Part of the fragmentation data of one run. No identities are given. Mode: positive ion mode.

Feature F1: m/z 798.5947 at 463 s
strong (>30%): 657.578 798.598
medium (5-30%): 391.285
weak (<5%): 149.023 167.035 279.159 780.639 780.668

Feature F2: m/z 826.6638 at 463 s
strong (>30%): 826.659
medium (5-30%): 184.073 685.602
weak (<5%): 683.591 684.603

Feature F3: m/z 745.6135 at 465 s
strong (>30%): 604.547 604.599
medium (5-30%): 184.070 339.284 340.290 367.324 382.343 586.592 727.608 743.211

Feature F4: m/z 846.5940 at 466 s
strong (>30%): 666.640 684.649 788.647
medium (5-30%): 184.075 648.631 661.611 705.574 787.559 803.551
weak (<5%): 683.583

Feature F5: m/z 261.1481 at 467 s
strong (>30%): 98.976 140.004 158.996 159.035 160.033 201.074 244.189
medium (5-30%): 99.979 201.061 219.063

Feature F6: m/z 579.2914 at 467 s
strong (>30%): 301.141
medium (5-30%): 579.293

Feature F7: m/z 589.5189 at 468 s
strong (>30%): 589.520
medium (5-30%): 314.277 315.281 316.284 554.512
weak (<5%): 313.275 552.504 571.511 572.526 587.644

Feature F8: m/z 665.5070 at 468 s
strong (>30%): 665.499
medium (5-30%): 553.333 609.390 647.615 648.563
weak (<5%): 59.062 497.267 552.339 629.619 630.535

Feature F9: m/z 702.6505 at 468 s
strong (>30%): 339.289 702.659
medium (5-30%): 59.064 184.069 265.280 313.272 364.263 390.276 523.479 684.563

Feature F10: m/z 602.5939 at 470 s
strong (>30%): 313.273 329.327 567.556 602.593
medium (5-30%): 585.567
weak (<5%): 314.277 328.323

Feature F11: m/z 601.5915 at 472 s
strong (>30%): 313.274 328.324 566.552
medium (5-30%): 528.477 567.558 584.571
weak (<5%): 329.327 384.320

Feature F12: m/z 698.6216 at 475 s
strong (>30%): 663.593
medium (5-30%): 339.287 413.326 425.328 551.502 617.510
weak (<5%): 104.070 313.277 387.309 681.619

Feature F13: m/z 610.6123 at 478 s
strong (>30%): 339.290 575.504 610.621
medium (5-30%): 59.062 280.322 311.263 543.515 592.584 592.625 593.495

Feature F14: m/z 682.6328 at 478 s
strong (>30%): 665.461 682.626
medium (5-30%): 88.113 497.275 553.337 609.404
weak (<5%): 383.296 496.263 552.331 647.568

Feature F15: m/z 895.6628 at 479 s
strong (>30%): 617.511 895.673
medium (5-30%): 301.142 808.623
weak (<5%): 392.257 417.339

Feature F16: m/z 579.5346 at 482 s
strong (>30%): 301.141 561.523 579.530
medium (5-30%): 311.260 313.274 337.275 339.287
weak (<5%): 302.144

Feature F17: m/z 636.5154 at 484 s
strong (>30%): 264.269 618.616
medium (5-30%): 282.281 600.607
weak (<5%): 252.269 278.290 588.622 601.522

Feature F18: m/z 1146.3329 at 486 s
strong (>30%): 1146.323
medium (5-30%): 355.069 371.100 429.088 445.121 835.676 836.173 1111.302
weak (<5%): 503.108 835.179

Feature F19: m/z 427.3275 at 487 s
strong (>30%): 427.327
medium (5-30%): 162.949 222.021 264.269 295.203 418.329 418.821
weak (<5%): 184.074 185.117 265.272

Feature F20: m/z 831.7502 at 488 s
strong (>30%): 831.752
medium (5-30%): 184.073 651.648 669.656
weak (<5%): 633.638 650.643 668.655 813.742

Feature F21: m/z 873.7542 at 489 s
strong (>30%): 815.702
medium (5-30%): 184.073 873.754

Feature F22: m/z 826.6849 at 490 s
strong (>30%): 815.699 816.702
medium (5-30%): 184.073 654.614 685.610 778.606 779.608
weak (<5%): 627.537 655.619 808.689

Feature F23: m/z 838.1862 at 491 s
strong (>30%): 655.619 778.606 779.611
medium (5-30%): 653.546 654.615
weak (<5%): 836.002 838.183

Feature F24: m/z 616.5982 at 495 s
strong (>30%): 581.548 616.596
medium (5-30%): 250.254 264.267 598.588
weak (<5%): 252.270 282.279 313.273 543.499 599.542

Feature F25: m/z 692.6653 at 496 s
strong (>30%): 413.266 414.269 577.518
medium (5-30%): 59.063 301.141 302.145 314.277 418.339 657.575 675.583

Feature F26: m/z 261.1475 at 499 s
strong (>30%): 98.976 99.979 140.997 160.035
medium (5-30%): 141.012 159.039 201.062 201.068 226.148 244.119

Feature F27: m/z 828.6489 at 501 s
strong (>30%): 648.686 810.739 828.657
medium (5-30%): 197.080 280.322 630.676 666.693 687.630 793.611
weak (<5%): 811.630

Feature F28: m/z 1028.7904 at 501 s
strong (>30%): 575.499 1028.777
medium (5-30%): 339.289 577.515 603.534 993.755 1011.757
weak (<5%): 337.274 601.515 623.509

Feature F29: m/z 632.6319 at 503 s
strong (>30%): 632.625
medium (5-30%): 264.268 265.272 266.275 614.617
weak (<5%): 252.269 282.279 283.285 597.592 602.617

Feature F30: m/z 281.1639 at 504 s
strong (>30%): 149.023 150.027 151.028
medium (5-30%): 206.090 207.090 281.167
weak (<5%): 121.028 122.032 123.034 205.088

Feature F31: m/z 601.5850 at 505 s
strong (>30%): 566.550 584.555
medium (5-30%): 314.277 315.282 316.284 340.292 341.296 342.301 564.543 601.577

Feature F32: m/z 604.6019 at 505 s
strong (>30%): 264.269 604.598
medium (5-30%): 282.280 586.594
weak (<5%): 252.268 340.357 574.591

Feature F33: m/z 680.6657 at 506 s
strong (>30%): 680.665
medium (5-30%): 59.063 551.328 604.600 607.387 663.452
weak (<5%): 264.268 409.329 495.267 622.613

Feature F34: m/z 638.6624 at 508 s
strong (>30%): 280.322 339.288 603.536 620.654 638.655
medium (5-30%): 298.328 621.557
weak (<5%): 268.319 523.462 602.638

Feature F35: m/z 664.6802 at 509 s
strong (>30%): 646.671 664.672
medium (5-30%): 280.323 496.270 549.488 552.338 608.394 628.662 629.536
weak (<5%): 647.675

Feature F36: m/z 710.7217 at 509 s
strong (>30%): 710.713
medium (5-30%): 88.113 604.611 605.600
weak (<5%): 89.116 264.267 552.511 563.544 605.633 623.614

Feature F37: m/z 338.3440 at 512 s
strong (>30%): 59.062 338.342
medium (5-30%): 60.065 60.082 149.021 278.920 279.152 303.303 321.202 321.315

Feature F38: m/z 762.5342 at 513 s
strong (>30%): 577.517 762.534
medium (5-30%): 184.073 281.048 283.049 507.101 621.615
weak (<5%): 282.053 431.089 506.116

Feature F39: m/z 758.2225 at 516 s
strong (>30%): 758.220
medium (5-30%): 281.052 341.018 429.087 503.106
weak (<5%): 147.067 207.033 221.086 355.067 415.035

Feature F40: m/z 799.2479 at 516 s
strong (>30%): 799.245
medium (5-30%): 59.062 391.285 392.291
weak (<5%): 149.023 184.072 614.517 619.616 781.658 782.676

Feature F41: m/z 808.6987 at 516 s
strong (>30%): 808.689
medium (5-30%): 623.498
weak (<5%): 184.074 623.535 625.504 628.641 646.655 748.617 749.490 773.629

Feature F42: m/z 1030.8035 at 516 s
strong (>30%): 577.520 1030.799
medium (5-30%): 339.289 603.536 651.534 1013.775
weak (<5%): 605.553 623.504 995.754 995.783

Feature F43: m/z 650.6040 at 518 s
strong (>30%): 632.630
medium (5-30%): 284.294 391.322 614.627 615.573 633.584
weak (<5%): 266.283 302.306 339.291 393.337

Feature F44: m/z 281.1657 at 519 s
strong (>30%): 149.023 150.026 151.028
medium (5-30%): 206.090 207.091 281.167
weak (<5%): 121.027 122.032 123.035 205.085

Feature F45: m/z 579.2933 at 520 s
strong (>30%): 301.141
medium (5-30%): 579.291

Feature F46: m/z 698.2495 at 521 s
strong (>30%): 221.084 698.252
medium (5-30%): 207.032 295.103 369.122 369.347 407.359 663.616 680.648 681.579

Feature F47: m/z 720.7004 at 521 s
strong (>30%): 579.528 605.548 720.693
medium (5-30%): 59.063 184.071 619.621 703.482 703.614
weak (<5%): 685.585 685.606

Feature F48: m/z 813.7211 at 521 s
strong (>30%): 530.430 558.458 628.538 796.691
medium (5-30%): 184.072 512.416 540.451 629.546 795.688
weak (<5%): 207.999

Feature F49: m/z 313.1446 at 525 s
strong (>30%): 91.054 149.023 205.084 313.143
medium (5-30%): 296.195
weak (<5%): 65.038 170.078 239.073 239.245 269.035

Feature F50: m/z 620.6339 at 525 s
strong (>30%): 620.630
medium (5-30%): 266.282 602.621
weak (<5%): 268.297 284.292 311.294 354.372 543.924 603.583 618.655

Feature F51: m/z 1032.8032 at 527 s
strong (>30%): 1032.799
medium (5-30%): 625.523 627.534
weak (<5%): 341.306 577.521 579.532 625.493 642.628 653.541 937.581

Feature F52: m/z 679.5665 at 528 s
strong (>30%): 679.560
weak (<5%): 59.063 511.243 551.343 581.546 623.375 644.584 661.664 662.616 662.672

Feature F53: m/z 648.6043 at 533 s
strong (>30%): 280.322 630.617 648.610
medium (5-30%): 264.268 268.320 280.264 298.333 368.392 613.577 630.674

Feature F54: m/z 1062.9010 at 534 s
strong (>30%): 672.626
medium (5-30%): 413.266 1062.897

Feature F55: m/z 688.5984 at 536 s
strong (>30%): 688.606
weak (<5%): 149.022 280.161 281.161 392.289 393.294 503.314 670.589 672.631 686.413

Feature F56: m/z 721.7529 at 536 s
strong (>30%): 721.752
medium (5-30%): 88.113 397.275 606.552 634.648 686.618
weak (<5%): 339.286 422.370 580.537 704.625

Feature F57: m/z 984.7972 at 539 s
strong (>30%): 984.798
medium (5-30%): 577.518 605.549
weak (<5%): 282.280 310.309 380.254 408.291 579.537 981.630

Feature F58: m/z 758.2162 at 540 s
strong (>30%): 758.220
medium (5-30%): 184.072 281.052 341.018 355.069 415.039 429.094 503.108 613.893
weak (<5%): 699.601

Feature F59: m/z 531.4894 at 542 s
strong (>30%): 531.488
weak (<5%): 123.117 458.400 494.945 495.442 513.502 529.797

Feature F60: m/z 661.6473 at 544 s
strong (>30%): 626.611
medium (5-30%): 346.337 360.352 643.613
weak (<5%): 301.140 421.369 644.619

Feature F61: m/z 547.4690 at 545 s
strong (>30%): 547.476
weak (<5%): 123.112 219.207 237.219 269.204 305.138 404.237 497.508 515.512 530.390

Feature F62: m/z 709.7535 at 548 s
strong (>30%): 709.751
medium (5-30%): 88.112 594.534 622.642 692.669
weak (<5%): 59.062 674.588 674.615 680.653 692.684

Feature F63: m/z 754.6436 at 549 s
strong (>30%): 719.600 754.651
medium (5-30%): 88.113 381.318 407.342 455.352 481.371 577.512 613.533 695.457

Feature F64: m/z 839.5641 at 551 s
strong (>30%): 550.496 552.503 566.487 654.555 779.593 822.724
medium (5-30%): 549.488 551.501 578.515 762.502

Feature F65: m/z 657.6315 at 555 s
strong (>30%): 639.627 657.628
medium (5-30%): 359.342 518.488 622.421
weak (<5%): 310.049 517.969 518.991 592.389 640.623

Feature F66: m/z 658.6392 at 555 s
strong (>30%): 640.630 658.649
medium (5-30%): 360.352

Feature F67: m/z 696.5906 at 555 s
strong (>30%): 696.600
medium (5-30%): 339.289 397.367 581.542 661.615
weak (<5%): 59.063 313.272 423.388 425.394 679.617

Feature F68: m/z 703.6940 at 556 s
strong (>30%): 184.074 703.691
medium (5-30%): 685.668
weak (<5%): 255.212 339.291 361.274 605.540 643.682 671.654 685.573

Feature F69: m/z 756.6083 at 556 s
strong (>30%): 756.607
medium (5-30%): 337.242 696.586
weak (<5%): 383.339 397.296 573.503 683.679 697.615 721.647 739.656

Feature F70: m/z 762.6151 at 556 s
strong (>30%): 577.521 680.623 762.617
weak (<5%): 184.074 491.413 702.601

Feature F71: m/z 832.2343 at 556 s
strong (>30%): 832.243
medium (5-30%): 281.050 355.070
weak (<5%): 221.084 341.025 400.992 415.035 429.092 503.118 772.596

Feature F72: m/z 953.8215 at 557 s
strong (>30%): 640.628 675.671
medium (5-30%): 59.062 149.022 205.087 279.160 360.352 622.308 846.562 871.720

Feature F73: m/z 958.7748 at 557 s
strong (>30%): 680.622
medium (5-30%): 301.141
weak (<5%): 88.113 639.491 659.528 663.445 923.748

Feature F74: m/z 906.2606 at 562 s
strong (>30%): 906.259
medium (5-30%): 341.016 355.068 429.088
weak (<5%): 221.083 281.050 295.102 415.037 503.105 889.233

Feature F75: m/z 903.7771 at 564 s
strong (>30%): 903.774
medium (5-30%): 818.609
weak (<5%): 59.063 603.492 604.510 817.599 859.616 868.736 868.781 886.765

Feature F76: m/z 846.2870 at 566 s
strong (>30%): 661.610 796.634 846.295
medium (5-30%): 221.083 295.105 369.126 590.481 795.631 812.654 817.614

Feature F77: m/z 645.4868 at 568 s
strong (>30%): 645.489
medium (5-30%): 197.081
weak (<5%): 177.163 237.112 371.218 379.342 460.267 549.378 613.463 627.460

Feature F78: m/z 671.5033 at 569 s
strong (>30%): 671.502
medium (5-30%): 197.079 393.301 532.497 532.996
weak (<5%): 551.504 573.481 573.504 643.503 653.500

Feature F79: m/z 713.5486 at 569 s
strong (>30%): 713.547
medium (5-30%): 197.081
weak (<5%): 237.114 412.351 439.383 440.370 440.393 468.412 496.444 552.506

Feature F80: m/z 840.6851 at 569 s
strong (>30%): 551.503 655.559 840.691
medium (5-30%): 549.487 567.495
weak (<5%): 313.275 553.509 763.509 775.540 823.714

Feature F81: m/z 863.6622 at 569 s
strong (>30%): 863.670
medium (5-30%): 69.047 550.485 564.468 578.528 589.482 590.491 591.503 592.501 846.720

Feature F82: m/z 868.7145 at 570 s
strong (>30%): 551.502 577.519
medium (5-30%): 683.599 833.757 851.772
weak (<5%): 549.489 578.532 579.520 595.524

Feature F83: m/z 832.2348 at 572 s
strong (>30%): 832.235
medium (5-30%): 281.049 355.069
weak (<5%): 221.083 341.016 429.089 503.107 577.124 774.731 815.763

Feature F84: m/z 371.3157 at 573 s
strong (>30%): 59.065 129.054 268.977
medium (5-30%): 88.112 101.060 111.044 166.952 259.190 266.977 355.218

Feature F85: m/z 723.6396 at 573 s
strong (>30%): 723.633
medium (5-30%): 663.457
weak (<5%): 59.064 495.267 603.525 607.393 625.509 688.667 706.494 706.671

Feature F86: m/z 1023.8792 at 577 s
strong (>30%): 1023.882
medium (5-30%): 184.072
weak (<5%): 59.063 739.610 741.623 745.629 767.637 769.646 987.760 1021.021

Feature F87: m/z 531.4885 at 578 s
strong (>30%): 531.488
medium (5-30%): 123.117
weak (<5%): 494.947 495.447 529.799

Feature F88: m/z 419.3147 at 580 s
strong (>30%): 149.023 293.170
medium (5-30%): 71.086 85.103 127.152 211.145 275.171 301.145 336.194 358.945

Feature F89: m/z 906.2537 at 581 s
strong (>30%): 906.260
medium (5-30%): 355.072 429.090
weak (<5%): 221.082 281.050 341.019 503.107 633.520 889.772 889.814

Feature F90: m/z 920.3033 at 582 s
strong (>30%): 603.537 885.790 920.310
medium (5-30%): 369.124 601.522 604.544 605.548 620.534 621.541 903.802

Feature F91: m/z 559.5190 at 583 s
strong (>30%): 559.521
weak (<5%): 123.116 281.129 486.433 499.219 522.970 523.476 524.464 525.894 542.910

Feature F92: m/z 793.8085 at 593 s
strong (>30%): 520.444 521.457 522.460 548.474 549.484 550.490
medium (5-30%): 519.441 524.476 547.470 578.521

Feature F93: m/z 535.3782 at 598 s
strong (>30%): 535.380
medium (5-30%): 197.080 237.115 256.966 475.293
weak (<5%): 83.088 237.226 265.257 440.154 517.372

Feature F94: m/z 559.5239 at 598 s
strong (>30%): 559.520
medium (5-30%): 123.118 522.982
weak (<5%): 59.059 124.121 523.481 525.905

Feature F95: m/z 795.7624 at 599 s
strong (>30%): 521.457 522.460 523.471 524.475 549.487 550.491
medium (5-30%): 495.439 496.447
weak (<5%): 722.683 778.694

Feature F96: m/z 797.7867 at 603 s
strong (>30%): 522.460 523.465 524.470 525.478 526.482 550.490 551.494 552.499
medium (5-30%): 521.452 724.695

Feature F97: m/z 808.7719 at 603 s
strong (>30%): 535.503 537.518 549.487 808.768
medium (5-30%): 509.485 563.533
weak (<5%): 521.458 534.498 536.513 550.488

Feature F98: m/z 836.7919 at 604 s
strong (>30%): 547.472 565.540 836.788
medium (5-30%): 549.487 563.526 564.537
weak (<5%): 537.509 548.475 593.570 819.762

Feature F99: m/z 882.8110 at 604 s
strong (>30%): 537.489 623.511 847.773
medium (5-30%): 549.487 563.508 609.481 609.543 611.559 800.679 865.739

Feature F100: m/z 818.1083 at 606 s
strong (>30%): 545.462 547.477 551.508
medium (5-30%): 313.279 549.500 577.518 633.590 760.567 783.720 801.817

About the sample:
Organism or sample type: Mus musculus
Sample: genotype: wild type; treatment: adipocyte conditioned medium, palmitate + oleate; method: QTOF positive mode; material: macrophages
Study: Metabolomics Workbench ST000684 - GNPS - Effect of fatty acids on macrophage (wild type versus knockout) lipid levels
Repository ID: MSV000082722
